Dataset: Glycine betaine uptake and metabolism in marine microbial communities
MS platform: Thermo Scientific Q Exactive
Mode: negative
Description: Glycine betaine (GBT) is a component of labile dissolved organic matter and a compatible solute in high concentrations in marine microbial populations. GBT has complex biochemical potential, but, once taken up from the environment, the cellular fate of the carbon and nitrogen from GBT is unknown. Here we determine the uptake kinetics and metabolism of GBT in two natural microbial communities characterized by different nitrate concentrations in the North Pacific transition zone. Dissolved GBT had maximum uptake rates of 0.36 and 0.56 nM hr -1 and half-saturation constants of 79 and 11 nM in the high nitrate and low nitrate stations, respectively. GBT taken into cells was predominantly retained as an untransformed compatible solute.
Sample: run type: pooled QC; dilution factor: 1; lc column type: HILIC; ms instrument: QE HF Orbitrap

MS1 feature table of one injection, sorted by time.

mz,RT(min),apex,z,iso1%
114.9352,20.61,1.4e5,-,-
214.0806,20.65,1.7e5,-,-
112.0393,20.65,1.6e5,-,-
157.0512,20.66,8.5e5,-,-
150.0665,20.66,8.1e5,-,-
159.0669,20.66,7.8e5,-,-
175.0619,20.66,7.4e5,-,-
189.0778,20.66,7.1e5,-,-
147.0668,20.66,6.7e5,-,-
123.0554,20.66,6.3e5,-,-
162.0666,20.66,6.3e5,-,-
186.0781,20.66,6.1e5,-,-
121.0397,20.66,5.9e5,-,-
93.0083,20.66,5.1e5,-,-
173.0462,20.66,5.0e5,-,-
202.0731,20.66,5.0e5,-,-
160.0510,20.66,4.9e5,-,-
146.0351,20.66,4.9e5,-,-
187.0621,20.66,4.6e5,-,-
119.0241,20.66,4.5e5,-,-
190.0730,20.66,4.4e5,-,-
146.0715,20.66,4.2e5,-,-
116.0245,20.66,3.9e5,-,-
144.0558,20.66,3.8e5,-,-
216.0889,20.66,3.7e5,-,-
191.0570,20.66,3.5e5,-,-
164.0458,20.66,3.3e5,-,-
120.0193,20.66,3.1e5,-,-
205.0729,20.66,3.1e5,-,-
178.0617,20.66,3.0e5,-,-
158.0466,20.66,2.6e5,-,-
204.0888,20.66,2.5e5,-,-
193.0727,20.66,2.5e5,-,-
60.9787,20.66,2.4e5,-,-
117.0190,20.66,2.0e5,-,-
135.0304,20.66,1.9e5,-,-
134.0715,20.66,1.7e5,-,-
200.0573,20.66,1.6e5,-,-
117.0448,20.66,1.3e5,-,-
80.0106,20.68,1.9e5,-,-
61.0168,20.69,7.2e5,-,-
60.9568,20.69,2.9e5,-,-
112.9982,20.69,1.8e5,-,-
89.0232,20.69,1.5e5,-,-
215.0741,20.71,1.7e5,-,-
129.0912,20.71,1.4e5,-,-
129.0549,20.71,1.1e5,-,-
60.8696,20.77,7.7e5,-,-
188.0572,20.77,2.2e5,-,-
60.9736,20.77,2.1e5,-,-
61.0096,20.77,2.0e5,-,-
112.9846,20.77,1.4e5,-,-
134.9809,20.77,1.3e5,-,-
88.0030,20.79,1.7e5,-,-
73.0283,20.80,2.6e5,-,-
337.9065,20.80,1.9e5,-,-
61.0270,20.82,3.0e5,-,-
138.0299,20.82,1.7e5,-,-
105.9349,20.82,1.4e5,-,-
177.0412,20.82,1.2e5,-,-
61.0023,20.83,8.3e5,-,-
61.0066,20.83,2.3e5,-,-
280.9059,20.83,2.0e5,-,-
101.0345,20.85,1.3e5,-,-
146.0545,20.85,1.3e5,-,-
225.0893,20.85,1.3e5,-,-
176.0572,20.85,8.3e4,-,-
161.0461,20.87,3.3e5,-,-
184.0623,20.87,1.8e5,-,-
76.9868,20.87,1.5e5,-,-
161.0826,20.87,1.4e5,-,-
98.0348,20.87,1.2e5,-,-
165.0776,20.88,1.7e5,-,-
135.0555,20.88,1.7e5,-,-
183.0670,20.88,1.5e5,-,-
80.0106,20.88,1.4e5,-,-
248.9225,20.88,1.2e5,-,-
203.0935,20.90,1.5e5,-,-
203.9287,20.90,1.1e5,-,-
256.9471,20.91,1.2e5,-,-
222.9149,20.91,1.1e5,-,-
60.9568,20.93,3.2e5,-,-
61.0270,20.93,3.2e5,-,-
135.9441,20.94,1.5e5,-,-
61.0174,20.96,5.7e5,-,-
198.9557,20.96,9.8e4,-,-
118.0400,20.98,7.8e5,-,-
198.0782,20.98,3.0e5,-,-
185.0827,20.98,1.6e5,-,-
215.0740,20.98,1.5e5,-,-
243.0998,20.98,1.3e5,-,-
304.9210,20.98,1.1e5,-,-
133.0592,20.99,2.1e5,-,-
72.9920,21.01,2.1e5,-,-
115.0139,21.01,1.5e5,-,-
154.0613,21.01,1.4e5,-,-
112.9982,21.01,1.3e5,-,-
114.9352,21.01,9.3e4,-,-
108.0193,21.05,6.5e5,-,-
161.0462,21.05,4.3e5,-,-
